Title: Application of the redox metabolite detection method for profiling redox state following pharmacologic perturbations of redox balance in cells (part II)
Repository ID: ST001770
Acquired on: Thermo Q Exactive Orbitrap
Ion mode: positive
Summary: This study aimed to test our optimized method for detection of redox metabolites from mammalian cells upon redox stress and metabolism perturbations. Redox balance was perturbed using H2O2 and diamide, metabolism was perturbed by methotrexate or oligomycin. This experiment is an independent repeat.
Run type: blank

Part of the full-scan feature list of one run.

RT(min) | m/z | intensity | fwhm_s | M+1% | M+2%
2.28 | 253.179 | 4.4e4 | 33 | - | -
2.32 | 74.096 | 2.7e7 | 13 | - | -
2.35 | 74.079 | 7.7e4 | 50 | - | -
2.35 | 357.282 | 4.7e4 | 74 | - | -
2.35 | 103.955 | 4.7e4 | 13 | - | -
2.39 | 193.094 | 8.4e4 | 301 | - | -
2.39 | 257.152 | 6.4e4 | 52 | - | -
2.39 | 611.183 | 5.2e4 | 79 | - | -
2.39 | 463.146 | 4.7e4 | 55 | - | -
2.43 | 74.096 | 2.7e7 | 7 | - | -
2.43 | 123.117 | 5.6e4 | 124 | - | -
2.43 | 410.185 | 5.3e4 | 76 | - | -
2.43 | 214.099 | 5.0e4 | 111 | - | -
2.43 | 213.159 | 4.9e4 | 20 | - | -
2.43 | 155.118 | 4.4e4 | 68 | - | -
2.46 | 154.086 | 5.2e4 | 74 | - | -
2.46 | 153.091 | 4.8e4 | 76 | - | -
2.46 | 472.362 | 4.5e4 | 17 | - | -
2.50 | 358.200 | 6.2e4 | 258 | - | -
2.50 | 102.091 | 4.6e4 | 87 | - | -
2.53 | 447.346 | 5.0e4 | 240 | - | -
2.53 | 368.962 | 4.4e4 | 39 | - | -
2.57 | 185.201 | 5.4e4 | 61 | - | -
2.57 | 283.174 | 4.8e4 | 39 | - | -
2.57 | 456.306 | 4.5e4 | 13 | - | -
2.61 | 74.096 | 2.7e7 | 9 | - | -
2.61 | 220.133 | 5.2e4 | 74 | - | -
2.64 | 124.087 | 4.0e6 | 20 | - | -
2.64 | 168.123 | 7.6e4 | 26 | - | -
2.64 | 265.179 | 5.3e4 | 68 | - | -
2.64 | 141.091 | 4.5e4 | 26 | - | -
2.68 | 151.096 | 3.2e5 | 17 | - | -
2.68 | 74.094 | 1.6e5 | 11 | - | -
2.72 | 101.060 | 4.4e4 | 37 | - | -
2.79 | 74.096 | 2.3e7 | 9 | - | -
2.79 | 149.013 | 4.7e4 | 24 | - | -
2.83 | 546.399 | 5.2e4 | 94 | - | -
2.83 | 225.196 | 4.8e4 | 46 | - | -
2.86 | 74.096 | 2.6e7 | 9 | - | -
2.86 | 130.159 | 2.1e6 | 26 | - | -
2.90 | 124.087 | 4.3e6 | 26 | - | -
2.90 | 284.206 | 7.3e4 | 33 | - | -
2.94 | 446.347 | 4.5e4 | 105 | - | -
2.97 | 270.908 | 5.9e4 | 168 | - | -
2.97 | 179.126 | 4.4e4 | 33 | - | -
3.08 | 352.320 | 5.1e4 | 50 | - | -
3.12 | 74.096 | 2.1e7 | 26 | - | -
3.12 | 90.091 | 6.5e4 | 295 | - | -
3.12 | 150.112 | 5.7e4 | 151 | - | -
3.12 | 400.243 | 5.6e4 | 63 | - | -
3.12 | 229.199 | 4.6e4 | 28 | - | -
3.15 | 178.122 | 3.3e5 | 111 | - | -
3.15 | 257.152 | 6.8e4 | 15 | - | -
3.15 | 362.022 | 4.6e4 | 46 | - | -
3.19 | 570.456 | 5.6e4 | 142 | - | -
3.19 | 684.200 | 5.0e4 | 92 | - | -
3.19 | 284.205 | 4.6e4 | 17 | - | -
3.19 | 708.484 | 4.4e4 | 11 | - | -
3.30 | 74.079 | 5.0e4 | 72 | - | -
3.30 | 250.188 | 4.6e4 | 94 | - | -
3.34 | 74.096 | 1.7e7 | 13 | - | -
3.37 | 141.091 | 5.6e4 | 37 | - | -
3.37 | 113.060 | 4.6e4 | 24 | - | -
3.41 | 124.087 | 4.0e6 | 24 | - | -
3.41 | 143.106 | 5.1e4 | 20 | - | -
3.41 | 204.087 | 4.6e4 | 46 | - | -
3.45 | 502.373 | 4.7e4 | 81 | - | -
3.45 | 225.196 | 4.5e4 | 39 | - | -
3.48 | 526.431 | 7.5e4 | 256 | - | -
3.48 | 194.140 | 7.0e4 | 275 | - | -
3.48 | 284.205 | 6.2e4 | 13 | - | -
3.48 | 400.305 | 5.0e4 | 42 | - | -
3.48 | 149.013 | 4.9e4 | 39 | - | -
3.48 | 399.393 | 4.9e4 | 9 | - | -
3.48 | 465.376 | 4.9e4 | 22 | - | -
3.52 | 74.096 | 1.8e7 | 17 | - | -
3.52 | 130.159 | 2.0e6 | 26 | - | -
3.52 | 171.185 | 1.1e5 | 81 | - | -
3.52 | 283.174 | 5.9e4 | 236 | - | -
3.52 | 257.152 | 5.2e4 | 24 | - | -
3.55 | 410.185 | 5.1e4 | 50 | - | -
3.55 | 156.138 | 4.7e4 | 46 | - | -
3.55 | 149.060 | 4.7e4 | 39 | - | -
3.55 | 139.112 | 4.7e4 | 135 | - | -
3.55 | 403.305 | 4.6e4 | 101 | - | -
3.66 | 118.122 | 7.9e4 | 20 | - | -
3.70 | 74.096 | 1.6e7 | 13 | - | -
3.70 | 128.107 | 4.8e4 | 144 | - | -
3.70 | 139.106 | 4.7e4 | 48 | - | -
3.70 | 126.128 | 4.7e4 | 11 | - | -
3.70 | 478.388 | 4.6e4 | 20 | - | -
3.70 | 758.218 | 4.4e4 | 26 | - | -
3.74 | 394.352 | 6.0e4 | 256 | - | -
3.74 | 684.200 | 5.5e4 | 181 | - | -
3.74 | 663.452 | 4.7e4 | 26 | - | -
3.74 | 238.059 | 4.5e4 | 55 | - | -
3.81 | 130.159 | 2.2e6 | 31 | - | -
3.81 | 736.541 | 6.2e4 | 57 | - | -
3.81 | 257.152 | 5.5e4 | 13 | - | -
3.85 | 74.096 | 1.6e7 | 11 | - | -
